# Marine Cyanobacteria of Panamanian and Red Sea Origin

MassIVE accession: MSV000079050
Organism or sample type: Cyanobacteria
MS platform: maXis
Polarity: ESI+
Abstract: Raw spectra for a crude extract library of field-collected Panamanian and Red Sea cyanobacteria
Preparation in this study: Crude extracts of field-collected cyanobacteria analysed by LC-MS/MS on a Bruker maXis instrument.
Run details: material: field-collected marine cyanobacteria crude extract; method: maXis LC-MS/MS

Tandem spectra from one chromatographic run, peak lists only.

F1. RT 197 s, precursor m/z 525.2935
strong (>30%): 525.2912
medium (5-30%): 295.1199 271.1131 265.1101
weak (<5%): 341.1256

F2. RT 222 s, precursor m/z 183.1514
strong (>30%): 156.1383
medium (5-30%): 183.1489 157.1405

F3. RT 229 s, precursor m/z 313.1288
strong (>30%): 311.1755 311.1380 295.2047 284.0923 230.0908 223.0680 214.0850 209.0823 200.1394 199.0733 183.1304 178.0977 167.1057 165.0855 153.0271 149.0944 137.0598

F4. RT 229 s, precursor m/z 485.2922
strong (>30%): 485.2892 483.2701 482.7242 470.2923 468.3236 466.3211 448.3081 431.3086 430.2971 413.2710 412.2846 380.6969 337.2444 325.1625 319.2411 312.0530 300.1965 227.1454 209.1304 209.0740 199.1318 187.1026 184.1060 183.1197

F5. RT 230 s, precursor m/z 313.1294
strong (>30%): 313.1273
medium (5-30%): 311.1885 311.1491 229.7563 209.0772 160.0917 157.1037 123.0772
weak (<5%): 272.9180 247.1135 213.0677 204.9097

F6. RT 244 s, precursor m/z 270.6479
strong (>30%): 262.1436 253.1367 253.0953 251.7430 244.1327 237.1520 237.0724 231.1379 231.0826 223.1987 222.1343 161.1350 149.0992
medium (5-30%): 255.1265 235.1312 229.1062 219.1473 206.1169 150.0101 141.0916 130.0140

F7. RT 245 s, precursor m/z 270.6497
strong (>30%): 262.1436 253.1353
medium (5-30%): 269.1381 269.0954 268.1211 267.1918 244.1302 241.1107 235.1657 222.1302 217.1566 210.0831 197.1206 189.0713 172.1273 145.1011 124.0077 109.1021

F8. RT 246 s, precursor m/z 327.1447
strong (>30%): 327.1419
medium (5-30%): 308.1007 307.2077 253.1016 227.0885 223.0921 213.0688 195.1172 155.1355 131.1049 123.1146 74.9355
weak (<5%): 325.1880 308.1995 246.1102 229.1000 171.1123 149.1065 145.0973

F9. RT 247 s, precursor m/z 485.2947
strong (>30%): 470.2859 466.3170 448.3032 430.2964 413.2762 412.2843 338.2574 337.2533 320.2492 319.2416 295.1158 213.1623
medium (5-30%): 483.2495 471.2940 449.3103 442.2646 395.2660 381.1553 327.1426 318.2093 310.2548 309.1082 304.1777 297.7548 277.2155 255.1745 227.1745 227.1435 223.1481 209.1317 199.1481 198.1120 195.0627 176.1575 158.0807 140.0735

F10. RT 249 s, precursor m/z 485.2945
strong (>30%): 470.2874 466.3164 412.2844 337.2513 209.1342
medium (5-30%): 483.2603 471.2839 463.6987 448.3062 432.2874 431.2938 431.0974 430.2933 414.2679 413.2713 381.1475 338.2584 320.2441 319.2382 299.1057 295.1163 281.1844 255.1790 242.1578 241.1913 240.1873 227.1434 225.1688 213.1614 213.0748 209.0768 203.1905 201.1601 195.0598 187.1466 185.1326

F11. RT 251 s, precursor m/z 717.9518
strong (>30%): 717.9441 504.2636 466.3167 430.2946 412.2866 337.2506
medium (5-30%): 522.2714 505.2667 489.3019 488.3003 485.7919 467.3223 448.3076 431.3015 414.2963 413.2881 338.2567 319.2423
weak (<5%): 523.2805 506.2695 415.2936 316.1942

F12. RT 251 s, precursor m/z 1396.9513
strong (>30%): 932.6278 931.6228 466.3162 448.3058 430.2956 412.2831
medium (5-30%): 933.6298 468.3220 467.3195 449.3086 431.2994 413.2866
weak (<5%): 934.6357
